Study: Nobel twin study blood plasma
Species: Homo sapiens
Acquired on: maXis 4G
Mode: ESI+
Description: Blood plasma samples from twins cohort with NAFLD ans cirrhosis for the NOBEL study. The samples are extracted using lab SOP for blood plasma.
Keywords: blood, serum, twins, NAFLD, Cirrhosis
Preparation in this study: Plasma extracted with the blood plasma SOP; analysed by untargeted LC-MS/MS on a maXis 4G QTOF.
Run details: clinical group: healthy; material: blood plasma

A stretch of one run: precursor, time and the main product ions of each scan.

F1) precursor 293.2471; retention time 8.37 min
293.2476 (100)
95.0836 (33)
184.0706 (29)
187.1456 (28)
123.1173 (25)
121.1010 (23)
210.9899 (21)
109.0943 (21)
141.0753 (21)
137.1269 (18)
135.0759 (17)
191.1429 (17)
82.0717 (17)
163.1497 (17)
81.0683 (16)
147.0456 (16)
149.1076 (16)
203.1063 (16)
192.1479 (15)
262.2271 (15)
291.2284 (15)
107.0860 (15)

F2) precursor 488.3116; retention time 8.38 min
488.3144 (100)
446.2774 (22)
445.2686 (21)
176.9922 (18)
485.3307 (17)
486.3188 (13)
393.2322 (10)
177.1197 (10)
427.2523 (10)
283.1595 (9)
445.2265 (8)
450.3661 (8)
203.0564 (7)
303.6703 (7)
311.2026 (7)
453.2686 (7)
415.3570 (7)
120.0806 (6)
237.1390 (6)
239.1137 (6)
147.1139 (6)
332.3005 (6)

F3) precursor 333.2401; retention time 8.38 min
333.2415 (100)
331.2631 (32)
331.2364 (22)
208.1276 (20)
263.2346 (20)
331.0210 (19)
309.1636 (15)
81.0683 (15)
158.9291 (14)
203.1793 (14)
251.1039 (13)
314.2367 (13)
215.1075 (13)
271.0299 (13)
258.0926 (12)
91.0559 (12)
134.0707 (12)
323.2127 (12)
181.1187 (11)
240.0961 (11)
247.0943 (11)
309.2205 (11)

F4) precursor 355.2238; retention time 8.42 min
355.2269 (100)
319.2559 (15)
77.0026 (14)
230.1458 (13)
350.3163 (13)
97.0957 (12)
331.3101 (12)
217.1949 (11)
226.9211 (11)
330.1474 (11)
145.0295 (11)
107.0838 (10)
165.1650 (10)
171.1448 (10)
317.2401 (10)
81.0639 (10)
206.0161 (9)
345.2213 (9)
198.1243 (9)
327.1841 (9)
271.1162 (9)
353.2410 (9)

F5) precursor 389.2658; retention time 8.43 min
389.2658 (100)
387.2504 (49)
275.2436 (13)
305.2206 (11)
86.0960 (10)
135.0786 (9)
355.3000 (9)
235.0776 (8)
339.2363 (8)
223.0444 (8)
363.1632 (8)
215.0627 (8)
287.0854 (7)
372.3390 (7)
145.0993 (7)
149.0188 (7)
265.1634 (7)
337.2123 (7)
260.9525 (7)
301.2526 (6)
348.2998 (6)
92.0569 (6)

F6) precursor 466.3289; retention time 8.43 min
294.3195 (100)
466.3331 (97)
464.3415 (48)
449.3373 (34)
312.3312 (28)
198.0519 (23)
446.3381 (23)
411.3496 (22)
395.3028 (21)
163.1123 (21)
339.1716 (20)
119.0826 (20)
225.0478 (19)
423.2094 (18)
405.3295 (17)
305.1775 (17)
403.3133 (16)
431.3096 (16)
388.0415 (15)
449.3732 (15)
133.0905 (15)
271.1706 (15)

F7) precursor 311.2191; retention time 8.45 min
311.2181 (100)
309.2343 (21)
123.1170 (16)
198.9706 (10)
230.1440 (8)
295.2227 (8)
309.1248 (8)
121.1026 (8)
229.1202 (8)
133.1036 (7)
183.0361 (7)
184.0724 (7)
114.9786 (7)
283.1611 (7)
148.0797 (6)
191.1089 (6)
191.1441 (6)
85.1010 (6)
111.1341 (5)
189.1627 (5)
186.1785 (5)
181.0840 (5)

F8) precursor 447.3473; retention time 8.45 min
447.3475 (100)
429.3503 (35)
445.3259 (35)
445.2886 (30)
119.0859 (26)
247.1697 (26)
274.2587 (25)
387.3202 (25)
431.3557 (24)
143.0806 (21)
158.0423 (21)
431.3319 (21)
291.2234 (20)
321.2070 (20)
412.3206 (19)
429.3007 (19)
411.2967 (18)
85.1006 (18)
285.2205 (18)
369.2907 (18)
316.2086 (18)
127.0047 (16)

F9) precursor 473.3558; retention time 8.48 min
473.3521 (100)
455.3488 (10)
95.0840 (8)
143.0850 (6)
438.3302 (5)
292.0952 (4)
471.3087 (4)
419.3361 (4)
197.0976 (4)
380.8672 (4)
312.6587 (4)
129.1017 (4)
226.1687 (4)
346.9933 (4)
343.1945 (3)
221.1915 (3)
281.1401 (3)
159.1134 (3)
187.1490 (3)
237.0834 (3)
320.6530 (3)
470.2913 (3)

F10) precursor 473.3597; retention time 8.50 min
95.0843 (100)
420.3536 (80)
455.3460 (72)
341.2441 (70)
437.3372 (64)
297.1353 (57)
81.0702 (55)
179.0990 (54)
343.2076 (54)
162.1354 (51)
249.1804 (51)
343.6500 (50)
316.2410 (49)
175.0338 (48)
124.0798 (47)
424.8124 (47)
204.1842 (46)
331.6646 (46)
425.8759 (46)
271.1625 (44)
287.2369 (43)
191.1719 (41)

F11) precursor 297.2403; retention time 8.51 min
297.2429 (100)
263.2390 (12)
279.2209 (11)
237.1137 (10)
151.1142 (9)
81.0704 (8)
123.0825 (8)
237.2212 (8)
258.1258 (8)
253.1734 (8)
107.0832 (8)
183.0178 (8)
295.2274 (7)
195.2311 (7)
111.1146 (7)
189.1078 (7)
295.1534 (7)
143.1059 (6)
179.1737 (6)
239.1262 (6)
153.0219 (6)
170.0949 (6)

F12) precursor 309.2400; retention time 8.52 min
309.2394 (100)
166.1365 (7)
149.1262 (6)
117.0318 (6)
247.1690 (6)
233.2214 (6)
307.2719 (6)
85.0527 (5)
241.9842 (5)
265.9230 (5)
177.1606 (5)
135.1183 (5)
279.2384 (5)
295.2676 (4)
205.0657 (4)
249.1815 (4)
137.0615 (4)
198.9548 (4)
273.0359 (4)
250.1047 (4)
288.1070 (4)
124.0873 (4)

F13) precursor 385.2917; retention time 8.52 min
385.2888 (100)
135.0067 (14)
214.0777 (14)
383.2366 (13)
344.1964 (12)
338.3417 (11)
135.0498 (11)
330.2397 (10)
240.0539 (10)
227.1509 (10)
86.0301 (10)
164.0099 (9)
216.1254 (9)
311.3264 (9)
312.2718 (9)
220.1765 (9)
309.2618 (9)
324.2207 (9)
198.9670 (8)
235.1201 (8)
100.9689 (8)
181.0447 (8)

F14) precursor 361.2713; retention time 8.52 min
361.2721 (100)
318.1896 (19)
299.2588 (18)
244.9384 (17)
183.1365 (15)
245.1905 (14)
295.2288 (13)
351.2978 (13)
359.2397 (13)
158.0248 (13)
305.1989 (13)
315.2272 (12)
104.1202 (11)
201.1600 (11)
353.2881 (11)
184.0731 (11)
95.0871 (11)
111.1175 (11)
216.0742 (11)
251.2393 (11)
344.1823 (11)
359.2156 (10)

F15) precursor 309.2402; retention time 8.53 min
309.2399 (100)
193.0925 (4)
307.2099 (4)
267.1911 (3)
229.9443 (3)
149.0608 (3)
111.0812 (2)
307.2477 (2)
163.0818 (2)
247.1687 (2)
232.0825 (2)
252.1355 (2)
85.0826 (2)
248.1735 (2)
109.0979 (2)
151.1058 (2)
247.2433 (2)
276.2773 (2)
147.1221 (2)
245.7768 (2)
280.0119 (2)
151.1421 (2)

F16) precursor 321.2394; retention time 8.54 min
321.2430 (100)
319.2267 (19)
123.1164 (9)
81.0795 (9)
155.0074 (9)
93.0308 (7)
238.9049 (7)
259.2094 (7)
143.0720 (6)
205.1288 (6)
319.1622 (6)
319.2616 (6)
264.1650 (5)
254.9931 (5)
287.2220 (5)
121.0977 (5)
126.0192 (5)
135.1151 (5)
293.1779 (5)
298.1696 (4)
302.0598 (4)
242.9993 (4)

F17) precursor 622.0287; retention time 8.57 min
622.0284 (100)
540.0013 (13)
245.9369 (10)
289.9347 (6)
274.9232 (6)
477.9915 (6)
393.9706 (5)
311.9478 (4)
620.4307 (4)
391.9665 (4)
507.2975 (4)
413.9819 (4)
619.4144 (4)
207.1024 (4)
455.9717 (3)
539.2650 (3)
565.2401 (3)
227.9244 (3)
265.9879 (3)
336.3182 (3)
161.0939 (3)
162.0617 (3)

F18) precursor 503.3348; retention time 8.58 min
503.3351 (100)
501.3958 (19)
289.1693 (12)
501.2893 (11)
445.3237 (11)
157.0854 (9)
79.0541 (9)
500.3908 (8)
337.0848 (8)
127.1136 (7)
276.0280 (7)
380.7691 (7)
440.2668 (7)
347.3154 (7)
465.3544 (7)
281.1501 (6)
337.1984 (6)
217.0269 (6)
281.2538 (6)
381.2584 (6)
97.1001 (6)
471.3441 (6)

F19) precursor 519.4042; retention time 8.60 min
184.0713 (100)
519.4070 (44)
517.3665 (25)
499.4280 (22)
159.1143 (21)
385.3346 (21)
501.3958 (21)
127.0784 (21)
311.3016 (21)
464.3637 (19)
109.0992 (19)
498.4931 (19)
345.2695 (18)
183.1153 (18)
458.4297 (18)
163.1464 (17)
178.0562 (17)
517.3138 (17)
210.8847 (16)
217.1538 (16)
225.1518 (16)
277.1884 (16)

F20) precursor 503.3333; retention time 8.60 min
503.3347 (100)
141.0702 (10)
184.0717 (9)
483.3908 (9)
265.2520 (8)
325.2178 (8)
200.9717 (8)
408.2224 (8)
465.3379 (7)
310.1055 (7)
109.1003 (7)
419.2073 (7)
471.3537 (6)
198.8529 (6)
411.2608 (6)
80.9477 (6)
221.0346 (6)
343.2326 (6)
319.2239 (6)
173.1322 (6)
279.0633 (6)
380.8995 (6)

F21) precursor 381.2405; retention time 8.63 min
381.2403 (100)
379.2337 (13)
80.9466 (12)
301.1710 (9)
153.0510 (8)
101.0612 (8)
265.2345 (8)
341.2477 (8)
139.0141 (7)
185.0758 (7)
227.1144 (7)
319.2712 (7)
200.9997 (6)
359.2402 (6)
279.2309 (6)
336.2937 (6)
198.9999 (5)
204.1102 (5)
347.2895 (5)
263.2541 (5)
283.1564 (5)
175.1450 (5)

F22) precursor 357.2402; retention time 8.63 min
357.2404 (100)
184.0758 (18)
355.2833 (18)
315.1493 (14)
135.1114 (10)
181.1662 (9)
272.1376 (9)
184.1311 (9)
139.0083 (8)
265.2274 (8)
175.0292 (7)
299.1316 (7)
338.2555 (7)
259.2075 (6)
159.1097 (6)
319.1964 (6)
237.2362 (6)
149.1284 (6)
211.1344 (6)
337.3847 (6)
187.0997 (5)
271.1712 (5)

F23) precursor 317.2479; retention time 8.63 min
317.2514 (100)
91.0523 (29)
131.0876 (27)
173.1295 (25)
305.1907 (23)
201.1564 (22)
267.2105 (21)
297.1338 (20)
294.9453 (19)
301.1248 (19)
255.1413 (17)
189.8784 (15)
203.1862 (15)
123.1135 (15)
194.0737 (15)
195.0861 (14)
155.0891 (14)
299.2594 (14)
201.1317 (13)
250.1270 (13)
252.8804 (13)
256.1206 (13)

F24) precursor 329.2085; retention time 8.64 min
329.2100 (100)
77.0074 (13)
207.1226 (9)
327.3898 (8)
163.0325 (8)
311.1256 (7)
146.0202 (7)
159.0819 (7)
327.1217 (7)
149.0065 (6)
81.0697 (6)
195.0848 (6)
244.8876 (6)
208.1791 (6)
327.2693 (6)
155.1120 (5)
282.3159 (5)
125.1305 (5)
293.2198 (5)
293.2930 (5)
248.9617 (5)
294.2846 (4)

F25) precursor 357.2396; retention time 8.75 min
357.2398 (100)
355.2805 (16)
263.2325 (8)
101.0754 (8)
223.0204 (7)
196.0804 (6)
285.0992 (6)
355.3176 (6)
298.9606 (5)
309.2664 (5)
176.1481 (5)
184.0712 (5)
203.0180 (5)
247.2479 (5)
129.0164 (5)
137.1306 (5)
190.9959 (5)
140.9977 (5)
207.1042 (5)
215.1093 (5)
116.0565 (4)
115.0494 (4)

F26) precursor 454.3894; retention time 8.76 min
454.3908 (100)
85.0273 (22)
452.3812 (9)
389.3393 (9)
109.1017 (8)
416.3209 (6)
175.1201 (6)
134.9904 (6)
147.1264 (6)
177.0143 (6)
295.1824 (6)
317.8840 (6)
406.3315 (6)
328.2225 (5)
437.6975 (5)
315.2364 (5)
344.0556 (5)
258.1419 (5)
125.0965 (5)
150.1368 (5)
434.9682 (5)
452.3183 (5)

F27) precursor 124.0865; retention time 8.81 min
124.0871 (100)
107.0607 (6)

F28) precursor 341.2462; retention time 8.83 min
341.2443 (100)
309.2231 (35)
159.1131 (31)
129.0701 (28)
305.2876 (24)
107.0850 (23)
241.1568 (22)
184.0715 (20)
135.1166 (20)
157.1000 (19)
231.0914 (18)
300.2100 (17)
173.1336 (17)
148.9044 (17)
131.0821 (16)
95.0891 (16)
99.1145 (16)
118.0749 (16)
125.0808 (14)
205.0889 (14)
222.1463 (14)
153.1628 (13)

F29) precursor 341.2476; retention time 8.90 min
341.2495 (100)
175.1530 (14)
143.0858 (13)
119.0849 (13)
309.2278 (12)
121.1038 (11)
145.1013 (10)
281.2040 (9)
163.1142 (8)
85.0638 (8)
157.0997 (8)
177.1723 (8)
325.2564 (8)
184.0679 (8)
115.0733 (7)
136.0724 (7)
147.1222 (7)
161.1400 (7)
177.9230 (7)
187.0023 (7)
128.0602 (6)
200.1484 (6)

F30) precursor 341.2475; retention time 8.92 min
341.2509 (100)
95.0860 (18)
199.1474 (16)
265.1951 (15)
129.0715 (15)
167.1058 (13)
309.2281 (12)
135.0782 (12)
235.1440 (12)
213.1655 (12)
157.1029 (10)
196.9423 (10)
103.0592 (10)
145.1049 (9)
159.1202 (9)
171.1124 (9)
185.1345 (9)
339.2450 (8)
339.2965 (8)
287.1959 (8)
161.1298 (8)
173.1340 (8)

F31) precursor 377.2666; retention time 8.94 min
377.2683 (100)
145.0176 (9)
341.1790 (8)
147.1206 (8)
195.1216 (8)
192.1428 (7)
232.2253 (7)
318.2357 (7)
311.1790 (6)
375.2882 (6)
165.1307 (6)
173.1328 (6)
185.0883 (6)
124.9860 (5)
214.1675 (5)
287.2360 (5)
203.8396 (5)
222.0520 (5)
223.1536 (5)
341.2331 (5)
193.0698 (5)
302.1991 (4)

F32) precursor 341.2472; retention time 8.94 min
341.2462 (100)
131.0883 (41)
135.1145 (27)
135.0820 (24)
133.1020 (21)
258.8836 (17)
97.0659 (16)
303.2305 (16)
84.0812 (14)
207.1156 (14)
185.0902 (14)
264.2585 (14)
278.9824 (14)
159.1205 (14)
183.0293 (14)
265.2425 (13)
299.2024 (13)
257.1562 (13)
296.0232 (13)
202.0531 (13)
223.0562 (13)
173.1427 (12)

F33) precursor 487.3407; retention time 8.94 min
487.3435 (100)
485.3257 (23)
421.3663 (23)
403.3533 (14)
413.3437 (11)
431.3432 (10)
161.1333 (8)
485.2289 (7)
473.3695 (7)
404.3678 (6)
249.1946 (6)
449.3844 (6)
123.0384 (6)
217.2058 (5)
117.0722 (5)
467.3769 (5)
151.0294 (5)
290.2129 (5)
371.2640 (5)
83.0858 (4)
305.2474 (4)
241.1821 (4)

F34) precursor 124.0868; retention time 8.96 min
124.0867 (100)
123.0887 (15)
123.1146 (13)
123.0554 (7)
124.0321 (3)

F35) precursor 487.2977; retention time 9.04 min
375.1717 (100)
431.2341 (88)
487.2994 (84)
263.0457 (58)
319.1096 (55)
376.1761 (26)
432.2404 (23)
320.1131 (11)
264.0486 (6)
485.3220 (5)
377.1811 (5)
468.3727 (4)
433.2472 (4)
467.3813 (4)
393.1803 (3)
431.3527 (3)
183.0795 (3)
375.1128 (3)
449.3538 (2)
337.1144 (2)

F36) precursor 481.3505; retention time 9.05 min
481.3510 (100)
339.2512 (27)
479.3355 (25)
465.3628 (20)
423.3369 (14)
263.0457 (14)
319.1154 (8)
449.3570 (7)
478.3538 (6)
281.2506 (6)
467.3714 (6)
321.2436 (6)
375.1762 (6)
479.2423 (6)
405.3386 (5)
461.3335 (5)
447.3467 (5)
265.0133 (5)
404.3542 (5)
319.2272 (4)
431.3484 (4)
135.1207 (4)

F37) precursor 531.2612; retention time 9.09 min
531.2640 (100)
487.3015 (18)
375.1700 (9)
529.3524 (5)
263.0434 (5)
361.2281 (5)
529.3878 (5)
147.1207 (5)
488.2979 (4)
382.7413 (4)
431.2331 (4)
319.1117 (3)
182.1491 (3)
514.3661 (3)
468.8648 (3)
515.3667 (3)
492.4116 (3)
432.2164 (3)
158.1078 (3)
149.0946 (3)
268.1280 (3)
362.2409 (3)

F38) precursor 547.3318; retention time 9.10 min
375.1718 (100)
487.2981 (95)
263.0457 (58)
319.1097 (50)
431.2338 (35)
376.1758 (30)
488.3018 (30)
509.2810 (17)
432.2389 (12)
320.1122 (9)
264.0506 (8)
489.2993 (6)
510.2864 (5)
321.1166 (4)
377.1741 (4)
547.3300 (3)
183.0784 (3)
449.2452 (2)
104.1080 (2)

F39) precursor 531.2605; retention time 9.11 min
531.2620 (100)
375.1680 (14)
263.0450 (11)
488.3053 (7)
319.1125 (6)
487.2971 (6)
529.3506 (5)
400.2910 (4)
529.3932 (4)
399.1569 (4)
173.0790 (3)
265.1947 (3)
320.1074 (3)
241.1637 (3)
415.2752 (3)
361.2344 (3)
431.2349 (3)
488.3457 (3)
127.0770 (3)
134.0305 (3)
301.2132 (3)
428.3598 (3)

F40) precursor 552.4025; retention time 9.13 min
509.2788 (100)
184.0728 (84)
552.4041 (78)
104.1080 (36)
510.2817 (20)
340.3266 (17)
489.3044 (13)
377.1768 (12)
453.2114 (10)
185.0755 (8)
550.3662 (8)
536.9984 (8)
187.0058 (8)
284.2592 (8)
355.2210 (7)
535.4009 (7)
258.1103 (6)
391.1012 (6)
549.4128 (6)
283.2467 (6)
369.3320 (6)
320.1898 (6)

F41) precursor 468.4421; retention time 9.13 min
468.4422 (100)
368.3521 (38)
311.2946 (33)
403.3658 (17)
431.3508 (11)
369.3583 (8)
449.3649 (8)
328.3199 (7)
133.1035 (6)
448.3539 (6)
415.3579 (6)
416.3604 (6)
391.3633 (4)
433.3654 (4)
338.2313 (4)
231.2177 (4)
318.2467 (4)
312.2923 (4)
404.3601 (4)
167.1407 (4)
466.3533 (4)
397.3513 (3)

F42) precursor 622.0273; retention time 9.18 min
184.0730 (100)
622.0309 (73)
619.4924 (23)
620.4919 (16)
185.0770 (12)
309.9498 (8)
540.0056 (7)
475.9938 (6)
153.1322 (5)
329.9596 (4)
442.3041 (4)
269.9355 (4)
289.9401 (4)
558.0166 (4)
202.1068 (4)
295.2638 (4)
254.9347 (3)
159.0813 (3)
86.0982 (3)
245.9413 (3)
265.9462 (3)
328.1705 (3)

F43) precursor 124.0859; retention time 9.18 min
124.0862 (100)
115.9622 (11)
84.9585 (5)

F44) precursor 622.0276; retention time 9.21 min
622.0309 (100)
184.0710 (28)
540.0021 (16)
619.4818 (12)
620.4842 (7)
287.9532 (6)
413.9843 (6)
243.9387 (6)
619.4090 (6)
558.0131 (6)
393.9744 (6)
245.9439 (5)
295.1573 (5)
415.9694 (5)
620.4136 (5)
274.9287 (4)
606.4309 (4)
507.3849 (4)
183.0375 (4)
192.1134 (4)
353.2661 (4)
288.9892 (4)

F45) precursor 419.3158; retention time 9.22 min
419.3166 (100)
417.2974 (29)
401.3041 (16)
301.2178 (16)
191.1810 (15)
417.3437 (14)
184.9523 (14)
223.1693 (12)
410.8118 (12)
155.1630 (11)
157.0089 (11)
184.0757 (11)
346.1690 (11)
383.2937 (11)
296.9538 (10)
337.1711 (10)
353.1292 (10)
135.9235 (10)
96.0899 (10)
151.1165 (10)
303.2279 (10)
133.1007 (10)

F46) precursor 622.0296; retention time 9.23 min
622.0286 (100)
184.0713 (18)
540.0070 (9)
331.9538 (8)
269.9350 (7)
620.4698 (6)
274.9312 (6)
475.9859 (6)
509.8674 (5)
619.4255 (5)
450.3253 (5)
249.1453 (5)
212.9122 (5)
401.0361 (5)
146.9931 (4)
371.2545 (4)
148.0047 (4)
117.0916 (4)
295.1253 (4)
289.9405 (4)
162.9684 (4)
196.1325 (4)

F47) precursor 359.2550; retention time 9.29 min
359.2552 (100)
357.2731 (7)
357.1545 (6)
119.0883 (5)
189.0112 (5)
217.0116 (4)
277.0561 (4)
234.1753 (4)
243.2080 (4)
273.1359 (4)
202.9869 (4)
259.2032 (4)
184.0770 (4)
83.0855 (3)
162.9689 (3)
192.1789 (3)
190.9044 (3)
213.1592 (3)
357.2006 (3)
174.9949 (3)
333.1407 (3)
82.9444 (3)

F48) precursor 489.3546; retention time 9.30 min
489.3559 (100)
487.3379 (33)
375.1726 (20)
431.2391 (17)
319.1096 (12)
263.0457 (10)
376.1728 (6)
432.2380 (5)
320.1149 (5)
171.1360 (3)
239.1402 (3)
473.4324 (2)
109.1006 (2)
137.1329 (2)
471.3404 (2)
381.2621 (2)
199.0052 (2)
474.3640 (2)
486.3712 (2)
317.2084 (1)
433.3808 (1)
195.1199 (1)

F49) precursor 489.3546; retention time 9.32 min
489.3559 (100)
487.3407 (18)
375.1713 (13)
431.2344 (10)
487.3003 (7)
263.0462 (5)
319.1029 (5)
432.2342 (3)
473.3649 (3)
376.1738 (3)
151.1153 (2)
211.0993 (2)
264.0494 (1)
237.1475 (1)
320.1069 (1)
486.2599 (1)
389.2549 (1)
265.0573 (1)
237.2205 (1)
432.1738 (1)
121.1010 (1)
359.2488 (1)

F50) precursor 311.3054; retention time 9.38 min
311.3056 (100)
229.2280 (17)
186.2225 (7)
100.1123 (3)
230.2309 (3)
95.0874 (1)
137.0582 (1)
139.1471 (1)
187.2261 (1)
203.0888 (1)
266.1829 (1)
145.0002 (1)
123.1166 (1)
309.1760 (1)
269.7664 (1)
151.0845 (1)
175.1521 (1)
116.1161 (1)
83.0856 (1)
239.2421 (1)
257.2516 (1)
292.3041 (1)

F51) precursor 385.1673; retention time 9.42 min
189.0048 (100)
385.1682 (88)
191.0024 (66)
140.9847 (62)
193.0440 (49)
211.0253 (43)
229.0348 (38)
233.0742 (37)
170.9939 (35)
199.0050 (34)
221.0440 (32)
194.0346 (31)
182.9924 (31)
200.9953 (31)
237.0412 (31)
217.0296 (30)
215.0290 (29)
291.0335 (28)
172.9917 (27)
239.0113 (27)
383.2145 (27)
185.0137 (27)

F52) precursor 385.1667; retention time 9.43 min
140.9818 (100)
385.1657 (71)
189.0064 (65)
383.1709 (65)
174.9907 (60)
329.2432 (51)
190.9993 (47)
199.0026 (46)
197.0104 (42)
163.0141 (39)
383.2526 (38)
229.0353 (38)
201.0017 (37)
225.0403 (37)
278.0814 (32)
235.0768 (31)
244.0010 (31)
154.9649 (29)
240.0472 (29)
211.0295 (28)
177.0176 (26)
217.0358 (26)

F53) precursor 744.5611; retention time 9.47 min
184.0730 (100)
744.5588 (26)
185.0778 (7)
124.9981 (4)
742.5837 (3)

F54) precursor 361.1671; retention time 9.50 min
361.1650 (100)
185.0122 (56)
140.9840 (41)
223.0250 (41)
265.0709 (37)
186.9911 (36)
167.0363 (34)
359.1575 (32)
211.0251 (31)
263.0611 (30)
174.9915 (29)
207.0648 (26)
162.9786 (25)
153.9867 (22)
169.0165 (22)
194.9944 (22)
200.9866 (22)
142.9850 (21)
122.9756 (21)
279.0660 (21)
287.2342 (21)
209.0657 (20)

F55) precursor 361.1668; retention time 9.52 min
361.1688 (100)
223.0247 (26)
217.0398 (25)
209.0121 (19)
174.9879 (18)
265.0650 (17)
191.0029 (17)
140.9833 (17)
229.0385 (15)
203.0197 (14)
189.0075 (14)
165.0220 (14)
199.0052 (14)
168.9828 (13)
213.0222 (13)
154.9647 (12)
211.0257 (11)
235.0279 (11)
143.0002 (11)
163.0035 (11)
176.9933 (11)
164.9957 (10)

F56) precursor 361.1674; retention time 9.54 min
361.1675 (100)
189.0052 (61)
229.0401 (51)
174.9866 (39)
263.0614 (33)
170.9959 (32)
249.0450 (32)
225.0369 (30)
359.1925 (30)
191.0003 (28)
217.0202 (26)
191.0374 (25)
359.1614 (25)
241.0454 (23)
231.0331 (22)
207.0637 (22)
157.0173 (21)
359.3405 (21)
166.9980 (20)
291.0921 (20)
265.0736 (19)
183.0319 (19)

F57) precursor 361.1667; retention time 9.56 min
361.1649 (100)
337.2014 (29)
189.0046 (24)
187.0049 (23)
359.1443 (23)
131.0013 (22)
229.0364 (18)
230.0551 (18)
232.0472 (17)
169.0157 (17)
219.1397 (17)
234.8862 (16)
341.3004 (16)
182.9773 (16)
196.9919 (16)
251.0460 (16)
176.9931 (15)
210.9850 (15)
83.0227 (15)
234.9889 (15)
319.1626 (15)
225.0215 (15)

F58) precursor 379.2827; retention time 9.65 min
379.2804 (100)
377.3138 (55)
337.1656 (34)
189.0042 (28)
377.1686 (26)
109.1007 (21)
337.2025 (19)
339.1691 (17)
163.0685 (16)
341.1567 (16)
139.1533 (15)
272.2153 (15)
336.2437 (14)
213.0372 (13)
250.0820 (13)
202.0635 (13)
185.0151 (12)
217.1911 (12)
193.0776 (11)
228.0712 (11)
243.0512 (11)
169.9728 (11)

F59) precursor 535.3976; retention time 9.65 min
535.4037 (100)
533.3813 (56)
339.2485 (34)
519.4019 (33)
364.1715 (32)
497.2771 (27)
157.1203 (26)
363.1677 (22)
109.0986 (21)
532.3683 (20)
135.0802 (19)
312.2506 (19)
355.2613 (18)
117.0681 (17)
501.3777 (17)
499.3709 (17)
500.3883 (16)
95.0843 (16)
279.2339 (15)
521.4036 (15)
399.2916 (15)
133.1015 (14)

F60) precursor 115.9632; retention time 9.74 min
115.9629 (100)
92.9484 (30)

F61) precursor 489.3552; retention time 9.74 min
489.3532 (100)
487.3422 (40)
473.3585 (19)
437.3310 (11)
385.3456 (10)
403.3564 (8)
343.2700 (8)
457.3659 (7)
271.2468 (7)
431.3492 (7)
187.1487 (6)
181.0991 (6)
325.2206 (6)
487.2954 (6)
227.1358 (5)
300.2313 (5)
312.2080 (5)
183.1127 (5)
375.1772 (5)
116.0635 (5)
81.0687 (5)
125.0579 (5)

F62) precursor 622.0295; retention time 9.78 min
622.0307 (100)
393.9612 (11)
619.4565 (6)
227.9196 (6)
540.0066 (6)
618.4858 (5)
289.9402 (5)
246.9155 (5)
475.9919 (5)
619.3939 (5)
331.9591 (5)
455.9968 (4)
157.0930 (4)
204.9693 (4)
323.1653 (4)
271.9284 (4)
399.7652 (4)
189.0062 (4)
243.9358 (4)
274.9298 (4)
287.9537 (4)
541.2885 (4)

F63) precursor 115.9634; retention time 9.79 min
115.9634 (100)
92.9465 (7)
